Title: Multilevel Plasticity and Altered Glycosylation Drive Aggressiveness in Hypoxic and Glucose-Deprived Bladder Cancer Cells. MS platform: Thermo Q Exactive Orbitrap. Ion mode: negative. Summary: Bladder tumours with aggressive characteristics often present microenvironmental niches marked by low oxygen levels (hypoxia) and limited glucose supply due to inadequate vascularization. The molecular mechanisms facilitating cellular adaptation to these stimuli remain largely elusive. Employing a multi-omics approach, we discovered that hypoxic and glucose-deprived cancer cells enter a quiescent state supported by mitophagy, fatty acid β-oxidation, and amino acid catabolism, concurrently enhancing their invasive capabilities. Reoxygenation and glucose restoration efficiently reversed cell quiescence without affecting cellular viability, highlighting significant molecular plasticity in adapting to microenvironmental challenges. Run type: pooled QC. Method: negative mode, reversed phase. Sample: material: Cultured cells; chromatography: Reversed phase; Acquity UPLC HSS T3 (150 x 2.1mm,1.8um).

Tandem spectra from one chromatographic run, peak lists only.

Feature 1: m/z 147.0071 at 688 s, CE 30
61.987;100 57.975;4

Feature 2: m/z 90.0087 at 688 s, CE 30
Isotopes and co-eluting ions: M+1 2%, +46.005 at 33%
90.009;100 69.090;1
68.912;1

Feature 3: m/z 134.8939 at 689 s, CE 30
134.894;100 99.925;3

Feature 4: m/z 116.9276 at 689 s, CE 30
116.928;100 100.925;4
99.925;26 90.009;6
66.009;43

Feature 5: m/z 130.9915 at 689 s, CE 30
115.920;3 77.013;3
65.997;4 61.987;100

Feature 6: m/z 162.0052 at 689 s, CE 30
118.992;8 118.015;80
116.920;8 115.920;100
66.009;54 61.987;11

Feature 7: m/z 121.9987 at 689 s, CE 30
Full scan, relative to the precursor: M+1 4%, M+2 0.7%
121.999;18 96.020;87
79.956;14 70.961;12
64.005;21 61.987;100
51.027;12

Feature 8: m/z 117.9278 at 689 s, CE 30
117.928;9 100.925;2
66.009;100

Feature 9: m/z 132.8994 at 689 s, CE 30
132.899;100 115.920;36
115.003;3 112.985;10
97.931;2 90.009;14
78.009;2 77.013;5
68.995;33 65.997;5
61.987;2 57.905;2

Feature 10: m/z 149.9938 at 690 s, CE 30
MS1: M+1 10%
149.993;18 130.992;26
121.981;24 109.004;31
108.019;87 106.004;59
86.889;12 83.024;19
80.964;20 79.940;11
67.001;11 65.997;100
65.013;68

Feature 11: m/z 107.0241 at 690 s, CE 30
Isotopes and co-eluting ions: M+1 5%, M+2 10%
107.024;35 65.013;100
64.026;2 60.975;2

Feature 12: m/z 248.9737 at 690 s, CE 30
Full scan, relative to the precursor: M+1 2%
248.974;100 217.208;4
164.943;5 147.054;3
142.104;4 115.998;3
51.917;3

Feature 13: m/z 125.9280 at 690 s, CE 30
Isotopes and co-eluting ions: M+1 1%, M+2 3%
125.928;100 96.959;1
63.007;1

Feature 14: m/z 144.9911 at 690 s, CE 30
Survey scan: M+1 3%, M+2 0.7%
144.991;9 118.041;2
118.015;3 115.920;23
94.004;14 90.009;4
81.952;4 80.995;100
80.964;3 79.956;3
66.008;9 65.997;5
62.987;8

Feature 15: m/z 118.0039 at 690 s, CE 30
118.004;18 66.009;100

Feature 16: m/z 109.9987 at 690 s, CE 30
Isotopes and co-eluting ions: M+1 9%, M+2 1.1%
109.999;100 99.925;6
80.964;1 72.002;1
66.008;1 65.997;5
64.005;1

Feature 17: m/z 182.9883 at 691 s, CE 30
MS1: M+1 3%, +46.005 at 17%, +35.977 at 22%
112.985;100 68.995;59

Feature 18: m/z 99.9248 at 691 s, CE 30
99.925;100 98.948;1

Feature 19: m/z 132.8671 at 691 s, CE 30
132.867;100 115.920;44
115.003;3 112.985;11
106.004;4 97.930;4
90.009;18 77.013;16
68.995;34 65.997;14

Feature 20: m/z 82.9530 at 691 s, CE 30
82.953;100 66.958;5

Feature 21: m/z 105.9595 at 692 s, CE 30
105.960;100 65.013;9
64.916;1

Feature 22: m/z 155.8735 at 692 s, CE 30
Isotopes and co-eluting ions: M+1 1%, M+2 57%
155.874;76 123.934;7
113.925;9 108.990;2
96.959;3 93.001;4
85.003;18 80.964;19
77.005;21 57.974;100

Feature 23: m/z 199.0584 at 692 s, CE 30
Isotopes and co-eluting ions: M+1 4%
164.936;4 118.004;12
61.987;100 57.974;12

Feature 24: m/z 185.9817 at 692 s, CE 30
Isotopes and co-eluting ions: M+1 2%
164.941;7 118.015;19
91.012;15 90.009;100
66.009;14

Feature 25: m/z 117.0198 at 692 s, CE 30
117.020;9 100.925;4
99.925;34 90.009;15
66.009;100

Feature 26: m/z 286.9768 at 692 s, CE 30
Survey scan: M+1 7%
286.976;100 271.000;14
250.282;17 179.037;12
164.938;19 140.880;13
112.068;16 64.977;11

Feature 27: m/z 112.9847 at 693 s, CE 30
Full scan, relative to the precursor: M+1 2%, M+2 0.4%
112.985;3 68.995;100

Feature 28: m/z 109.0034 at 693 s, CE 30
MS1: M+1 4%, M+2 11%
109.003;100 99.925;70
81.992;28 66.009;18
65.997;21 65.013;28

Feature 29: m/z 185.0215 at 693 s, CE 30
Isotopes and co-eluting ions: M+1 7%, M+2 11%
185.022;24 158.011;2
90.009;100 66.008;5

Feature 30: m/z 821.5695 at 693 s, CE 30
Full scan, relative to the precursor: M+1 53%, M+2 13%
788.190;2 659.778;3
281.252;7 61.987;100

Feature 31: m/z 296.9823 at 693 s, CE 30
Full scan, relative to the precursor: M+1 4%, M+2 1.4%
243.126;5 233.067;5
229.935;5 164.991;7
164.936;9 162.834;6
112.985;100 68.995;61

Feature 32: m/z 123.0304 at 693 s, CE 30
96.019;100 94.980;13
79.956;43 65.997;40
64.005;31

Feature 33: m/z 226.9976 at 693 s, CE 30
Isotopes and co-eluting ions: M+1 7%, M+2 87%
226.998;100 164.942;10
62.984;5 61.987;5

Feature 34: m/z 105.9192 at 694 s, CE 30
105.919;100 85.075;2
65.013;23

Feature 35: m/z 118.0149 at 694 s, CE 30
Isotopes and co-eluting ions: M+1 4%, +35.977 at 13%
118.015;68 66.009;100

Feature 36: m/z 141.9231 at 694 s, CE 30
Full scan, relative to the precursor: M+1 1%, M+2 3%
141.923;5 109.933;18
100.925;7 99.925;100

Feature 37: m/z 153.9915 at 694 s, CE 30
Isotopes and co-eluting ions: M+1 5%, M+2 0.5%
153.992;65 127.025;15
96.959;2 87.999;100
85.003;9

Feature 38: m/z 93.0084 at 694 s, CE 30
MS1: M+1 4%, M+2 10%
93.008;77 65.997;100
65.013;35

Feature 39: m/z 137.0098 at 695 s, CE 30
137.010;86 109.999;93
109.003;100 99.925;64
95.975;18 79.956;27
77.964;69 70.993;17
66.008;69 65.997;60
65.013;23

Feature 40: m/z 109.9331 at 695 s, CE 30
99.925;100 66.094;8
66.008;14 65.997;50
